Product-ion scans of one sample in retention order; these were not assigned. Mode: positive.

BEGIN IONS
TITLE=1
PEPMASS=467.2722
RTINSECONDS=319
467.2720 100
465.2575 4
399.2073 1
325.2639 1
320.2177 3
319.2129 17
315.2161 1
262.1760 2
203.1248 1
195.1081 1
194.1075 8
137.0319 1
135.0518 1
121.0735 1
END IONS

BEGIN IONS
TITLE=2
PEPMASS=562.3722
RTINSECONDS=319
562.3723 100
234.1171 2
178.0849 9
133.0777 3
132.0744 27
105.0798 5
104.0756 71
86.0620 2
END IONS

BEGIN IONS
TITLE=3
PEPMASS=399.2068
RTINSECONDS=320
399.2065 100
397.1898 5
341.1961 2
340.1866 2
339.1827 22
337.1671 2
296.2806 2
187.0901 1
173.1098 2
161.1082 1
147.0908 1
145.0745 2
131.0574 1
119.0541 1
END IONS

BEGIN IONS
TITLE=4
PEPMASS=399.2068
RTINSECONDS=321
399.2067 100
397.1891 1
341.1935 1
340.1862 4
339.1829 24
337.1683 1
END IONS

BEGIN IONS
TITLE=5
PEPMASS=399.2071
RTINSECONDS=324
399.2068 100
357.1939 1
341.1927 1
340.1865 5
339.1827 26
338.1708 1
337.1678 1
336.3125 1
159.0943 1
121.0710 1
105.0390 1
END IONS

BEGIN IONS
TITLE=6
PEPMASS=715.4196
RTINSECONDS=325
715.4196 14
417.1532 3
401.2154 4
400.2104 24
399.2076 100
340.1871 3
339.1823 13
338.1706 9
337.1672 38
END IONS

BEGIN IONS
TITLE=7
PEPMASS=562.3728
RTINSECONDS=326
562.3720 100
133.0769 2
132.0746 19
105.0785 3
104.0757 60
86.0620 2
END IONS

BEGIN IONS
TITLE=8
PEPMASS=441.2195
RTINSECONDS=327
441.2185 49
399.2065 7
383.2110 18
382.1981 21
381.1954 100
379.1802 8
343.1860 8
323.1826 7
322.1747 13
321.1718 61
213.1497 6
187.1310 7
171.0927 7
109.0702 6
END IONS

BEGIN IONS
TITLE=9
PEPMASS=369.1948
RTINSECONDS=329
369.1952 100
367.1817 2
367.1252 1
351.1888 1
243.1271 1
227.1297 1
197.1140 1
194.0793 1
185.1103 1
179.1198 1
163.1246 1
159.0911 1
121.0749 1
119.0563 1
END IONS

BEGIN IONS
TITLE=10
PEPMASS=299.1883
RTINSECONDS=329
299.1879 61
253.1791 78
197.1122 94
185.1117 53
183.0948 77
171.0929 60
169.0781 100
159.0929 85
157.0771 68
145.0753 63
143.0597 57
133.0736 52
119.0567 53
105.0394 64
END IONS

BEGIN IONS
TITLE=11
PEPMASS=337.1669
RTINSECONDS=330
337.1668 100
213.1478 4
173.0728 4
171.0929 7
169.0765 4
165.0677 6
161.1074 4
159.0914 5
145.0749 5
143.0622 5
135.0881 4
133.0731 4
105.0375 4
93.0360 5
END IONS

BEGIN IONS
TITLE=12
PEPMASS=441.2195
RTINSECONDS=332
441.2194 5
383.2060 4
382.1982 23
381.1952 100
322.1753 11
321.1713 46
284.2804 5
267.2726 6
266.2693 22
END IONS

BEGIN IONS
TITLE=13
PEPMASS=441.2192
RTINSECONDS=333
441.2194 4
383.2023 3
382.1991 24
381.1953 100
322.1748 11
321.1714 51
266.2693 3
145.0754 2
END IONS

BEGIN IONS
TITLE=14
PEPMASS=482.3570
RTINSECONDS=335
482.3563 51
424.2787 4
420.3037 3
381.1970 3
360.2763 2
189.0824 2
185.0551 6
184.0519 84
166.0396 5
124.9715 25
105.0785 6
104.0756 100
98.9515 2
86.0623 13
END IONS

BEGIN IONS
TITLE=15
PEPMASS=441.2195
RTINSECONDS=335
441.2180 6
383.1995 2
382.1986 21
381.1954 100
339.1832 3
322.1750 9
321.1704 51
197.1121 2
171.0938 2
159.0935 2
157.0764 2
145.0751 2
131.0577 2
105.0379 2
END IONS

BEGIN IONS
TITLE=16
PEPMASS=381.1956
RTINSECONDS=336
381.1952 13
342.2021 28
341.1984 100
321.1724 5
301.2040 3
185.1096 2
171.0943 2
147.0908 3
145.0756 3
143.0599 2
133.0739 3
119.0563 2
107.0550 3
105.0392 2
END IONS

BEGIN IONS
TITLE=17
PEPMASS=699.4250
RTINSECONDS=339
385.2254 4
384.7241 3
383.7144 2
383.2062 4
382.1991 8
381.1954 35
342.2024 17
341.1985 81
340.1865 20
339.1831 100
321.1710 8
END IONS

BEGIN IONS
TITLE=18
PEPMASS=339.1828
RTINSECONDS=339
339.1824 100
END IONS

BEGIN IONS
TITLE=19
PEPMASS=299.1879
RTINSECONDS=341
253.1799 100
211.1290 44
197.1122 64
183.0950 58
171.0937 47
169.0780 51
159.0926 61
157.0772 62
145.0752 64
143.0593 48
133.0735 41
131.0580 53
119.0566 46
105.0387 44
END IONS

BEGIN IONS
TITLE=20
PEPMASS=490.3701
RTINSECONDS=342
490.3701 100
133.0778 1
132.0745 19
105.0790 3
104.0755 62
86.0625 1
END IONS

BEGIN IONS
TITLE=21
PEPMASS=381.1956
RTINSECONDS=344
381.1952 100
339.1830 20
322.1743 14
321.1713 82
197.1124 14
171.0941 11
169.0780 11
159.0930 16
157.0767 11
145.0755 16
133.0742 16
131.0572 12
119.0562 18
105.0385 15
END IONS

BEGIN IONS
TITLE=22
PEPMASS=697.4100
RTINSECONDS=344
382.1992 3
381.1955 10
341.1970 11
340.1864 23
339.1830 100
321.1713 3
END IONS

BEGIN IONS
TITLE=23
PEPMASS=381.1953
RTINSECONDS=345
381.1957 100
339.1820 15
322.1756 11
321.1715 78
253.1794 11
159.0925 14
157.0763 12
147.0904 11
145.0752 20
143.0589 14
133.0738 25
131.0582 15
119.0565 17
105.0386 17
END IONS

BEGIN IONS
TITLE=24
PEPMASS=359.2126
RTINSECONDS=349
253.1797 84
243.1217 67
197.1122 100
183.0955 77
171.0939 56
169.0780 64
159.0924 84
157.0767 68
147.0916 48
145.0752 74
133.0741 93
131.0579 61
119.0562 69
105.0388 58
END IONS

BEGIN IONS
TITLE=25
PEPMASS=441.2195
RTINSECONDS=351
441.2177 4
383.2032 3
382.1992 22
381.1954 100
322.1740 4
321.1713 14
173.1094 3
147.0909 3
145.0765 2
135.0893 3
121.0729 2
119.0546 3
105.0383 2
END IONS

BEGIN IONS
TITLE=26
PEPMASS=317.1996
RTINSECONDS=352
199.1290 61
171.0934 67
159.0930 88
157.0768 64
147.0905 70
145.0753 76
143.0592 100
133.0739 92
131.0583 71
121.0718 58
119.0565 78
107.0552 82
105.0387 80
93.0366 55
END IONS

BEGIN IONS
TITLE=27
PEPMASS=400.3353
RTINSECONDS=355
400.3338 87
398.2617 24
358.2278 5
341.2583 22
339.1806 3
257.2311 4
239.2209 8
187.1245 4
145.0750 5
144.0756 17
138.0248 3
123.0873 4
85.9977 9
84.9939 100
END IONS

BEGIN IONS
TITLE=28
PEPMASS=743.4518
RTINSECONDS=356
385.2186 4
384.2151 26
383.2116 100
381.1959 5
324.1907 4
323.1872 18
END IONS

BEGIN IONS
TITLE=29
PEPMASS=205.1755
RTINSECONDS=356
149.1069 73
135.0880 15
123.0891 19
121.0721 56
119.0325 9
109.0701 13
108.0598 12
107.0548 100
105.0387 27
95.0529 28
93.0369 91
91.0204 48
81.0350 21
79.0189 16
END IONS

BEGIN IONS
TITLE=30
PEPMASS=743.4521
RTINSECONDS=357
385.2190 4
384.2150 24
383.2114 100
381.1960 7
324.1909 5
323.1870 20
END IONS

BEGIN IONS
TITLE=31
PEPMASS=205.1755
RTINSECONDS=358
149.1069 59
135.0895 16
133.0740 19
123.0874 15
121.0731 54
119.0558 21
109.0718 17
107.0545 100
105.0382 51
95.0534 25
93.0370 56
91.0211 25
81.0355 32
79.0189 22
END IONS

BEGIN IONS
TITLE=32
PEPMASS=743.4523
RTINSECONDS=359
385.2183 4
384.2150 27
383.2117 100
381.1960 2
324.1907 5
323.1874 22
END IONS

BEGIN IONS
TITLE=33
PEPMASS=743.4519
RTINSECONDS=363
385.2228 7
384.2147 26
383.2112 100
381.1953 6
324.1902 6
323.1873 24
184.0511 2
END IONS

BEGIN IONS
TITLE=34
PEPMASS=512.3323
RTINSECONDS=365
425.2971 49
407.2864 16
327.3148 44
324.3137 16
306.3038 16
210.0333 19
185.9944 20
172.9983 50
154.9854 85
154.0010 20
106.0193 33
98.9519 100
88.0048 39
85.0666 25
END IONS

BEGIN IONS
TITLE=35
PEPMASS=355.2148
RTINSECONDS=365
355.2143 100
353.1984 50
312.3114 1
197.1104 2
169.0781 3
166.0557 1
159.0907 2
157.0793 2
155.0609 2
147.0899 3
145.0738 2
142.0498 1
119.0556 2
107.0540 1
END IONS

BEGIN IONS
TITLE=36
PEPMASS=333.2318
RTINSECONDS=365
185.1108 40
173.1097 39
171.0935 43
159.0923 65
157.0768 47
147.0908 100
145.0750 73
135.0901 39
133.0742 81
131.0574 40
121.0719 56
119.0562 65
107.0546 53
105.0387 56
END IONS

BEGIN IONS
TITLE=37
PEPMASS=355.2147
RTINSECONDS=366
355.2148 100
353.1991 25
225.1114 1
211.1294 1
197.1139 1
185.1118 1
173.1097 1
147.0905 1
147.0543 1
145.0729 1
133.0738 1
131.0594 1
119.0557 2
105.0371 1
END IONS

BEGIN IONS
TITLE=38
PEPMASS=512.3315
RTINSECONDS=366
425.2951 33
402.2534 17
327.3149 36
324.3142 12
306.3029 10
185.9951 21
172.9988 57
154.9861 80
106.0186 36
98.9521 100
88.0057 55
85.0674 22
75.0074 15
71.0486 11
END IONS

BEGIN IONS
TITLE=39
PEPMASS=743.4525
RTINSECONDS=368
385.2183 3
384.2148 26
383.2115 100
324.1906 15
323.1873 70
END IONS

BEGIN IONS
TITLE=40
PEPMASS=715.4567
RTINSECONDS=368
713.4027 4
399.2049 2
384.2144 9
383.2114 42
357.2216 3
356.2184 24
355.2151 100
354.2043 6
353.1995 10
324.1902 6
323.1874 33
END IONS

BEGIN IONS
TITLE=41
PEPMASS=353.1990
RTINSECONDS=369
353.1987 100
204.0883 3
194.0748 3
183.0959 3
173.1099 3
161.1094 3
157.0756 3
145.0730 3
143.0605 3
133.0737 3
131.0564 4
119.0550 3
107.0554 3
105.0394 3
END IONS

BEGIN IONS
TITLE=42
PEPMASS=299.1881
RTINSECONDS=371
299.1881 84
281.1762 60
215.1240 64
183.0944 98
171.0936 55
169.0783 60
159.0926 76
157.0767 100
145.0753 66
143.0594 80
133.0740 72
131.0577 57
119.0565 55
105.0385 66
END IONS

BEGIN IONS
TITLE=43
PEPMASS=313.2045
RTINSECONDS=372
253.1796 100
211.1293 38
197.1127 61
183.0955 44
171.0936 23
169.0776 38
159.0929 28
157.0772 31
155.0611 26
147.0911 25
145.0754 33
143.0593 23
119.0568 20
105.0389 21
END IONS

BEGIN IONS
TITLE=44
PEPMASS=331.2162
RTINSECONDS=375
271.1916 100
253.1793 76
227.1252 44
215.1246 44
197.1121 63
183.0952 76
169.0779 49
159.0926 58
157.0767 56
147.0910 55
145.0751 56
133.0739 57
119.0562 42
105.0387 47
END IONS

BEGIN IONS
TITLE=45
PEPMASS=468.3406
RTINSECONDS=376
466.3249 8
448.3110 4
425.2964 7
392.2857 7
327.3146 8
313.3177 8
312.3136 26
295.3065 21
294.3025 100
172.9986 10
154.9853 15
142.0006 6
98.9520 14
75.0084 4
END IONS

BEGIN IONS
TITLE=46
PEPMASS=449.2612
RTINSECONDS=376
449.2610 19
434.3300 5
433.3219 27
432.3184 100
377.2941 4
376.2898 26
365.2004 3
358.2779 4
301.2018 4
280.2858 5
182.0361 7
165.0081 4
164.0235 7
126.0032 6
END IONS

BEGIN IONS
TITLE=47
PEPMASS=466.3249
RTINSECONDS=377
466.3249 10
448.3150 6
392.2852 6
313.3180 6
312.3147 25
296.3097 3
295.3069 25
294.3032 100
154.9859 6
98.9519 2
END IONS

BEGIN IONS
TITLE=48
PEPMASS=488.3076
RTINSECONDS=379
488.3077 6
447.2751 7
446.2670 28
445.2637 100
427.2525 12
365.2944 4
353.2076 3
210.9495 3
194.9824 7
176.9704 34
165.0694 3
145.9707 7
120.9364 7
95.0513 3
END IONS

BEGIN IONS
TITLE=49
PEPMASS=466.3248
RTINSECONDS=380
466.3269 9
464.2321 11
463.2370 4
448.3146 6
392.2852 5
313.3179 7
312.3151 21
296.3102 2
295.3063 24
294.3032 100
154.9864 5
98.9519 2
84.0460 2
END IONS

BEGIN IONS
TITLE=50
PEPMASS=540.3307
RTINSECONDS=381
540.3306 100
482.3110 5
481.3105 18
480.3077 60
477.3340 16
476.3296 57
435.3238 4
434.3180 10
419.3275 5
418.3226 19
417.3116 16
416.3072 54
374.2953 6
358.3008 11
END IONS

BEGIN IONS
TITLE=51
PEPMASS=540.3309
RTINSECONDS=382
540.3313 100
482.3105 5
481.3113 20
480.3078 77
477.3333 20
476.3307 59
434.3189 11
419.3265 6
418.3218 21
417.3101 16
416.3075 66
374.2948 6
358.2992 13
194.0567 5
END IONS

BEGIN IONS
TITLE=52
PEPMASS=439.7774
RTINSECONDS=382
439.7775 19
387.1745 10
341.3129 25
340.3112 100
300.2816 9
293.1737 9
284.1659 16
283.2510 45
277.1089 14
275.1607 18
247.0697 9
184.0512 19
180.9356 9
104.0759 25
END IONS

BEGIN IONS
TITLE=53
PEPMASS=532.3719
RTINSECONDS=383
532.3720 15
475.3039 4
474.2995 27
473.2961 100
146.9564 6
104.0757 25
86.0616 4
END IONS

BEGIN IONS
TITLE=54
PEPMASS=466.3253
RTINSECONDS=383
466.3248 13
464.2336 11
463.2419 5
448.3081 4
392.2854 6
391.2428 3
339.1797 4
313.3173 7
312.3165 29
295.3067 31
294.3024 100
196.0518 3
154.9862 5
98.9530 4
END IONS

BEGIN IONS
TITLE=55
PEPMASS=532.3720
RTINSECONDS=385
532.3736 15
475.3022 4
474.2999 28
473.2961 100
471.2773 3
429.2678 2
146.9557 7
104.0756 17
86.0628 3
END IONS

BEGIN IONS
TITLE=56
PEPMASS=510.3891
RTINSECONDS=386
510.3884 58
185.0559 4
184.0518 79
166.0392 4
124.9714 20
105.0786 7
104.0757 100
86.0620 14
END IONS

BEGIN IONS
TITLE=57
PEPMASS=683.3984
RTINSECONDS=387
683.3935 81
367.2119 3
367.1794 5
355.2127 11
354.2034 24
353.1998 100
339.1840 3
END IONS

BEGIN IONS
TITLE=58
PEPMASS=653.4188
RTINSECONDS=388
357.2294 4
356.2186 12
355.2149 70
354.2027 23
353.1989 100
339.1826 7
323.1884 2
END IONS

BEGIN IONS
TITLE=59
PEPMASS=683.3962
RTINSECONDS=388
683.3936 100
387.2437 17
383.2107 12
382.1978 4
381.1954 9
369.1980 5
368.1814 5
367.1801 17
356.2165 6
355.2149 38
354.2025 4
353.1986 19
339.1831 8
323.1877 7
END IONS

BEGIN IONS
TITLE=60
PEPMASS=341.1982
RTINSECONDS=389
341.1985 60
339.1829 100
296.3204 8
229.1758 8
199.1279 8
185.1109 9
169.0780 10
159.0923 15
121.0718 12
119.0551 13
107.0541 9
105.0389 7
95.0535 10
81.0342 14
END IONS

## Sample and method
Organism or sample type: Sarcophyton glaucum
Instrument: maXis
Study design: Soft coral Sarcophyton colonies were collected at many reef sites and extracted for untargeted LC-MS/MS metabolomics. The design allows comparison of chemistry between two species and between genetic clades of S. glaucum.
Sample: extract: dichloromethane-methanol (1:1); latitude and longitude as deposited: 7.54 N, 134.47 E; method: C18 reverse phase, ESI positive, maXis; genotype: clade F; material: soft coral tissue, dried
Title: Sarcophyton coral samples from Palau
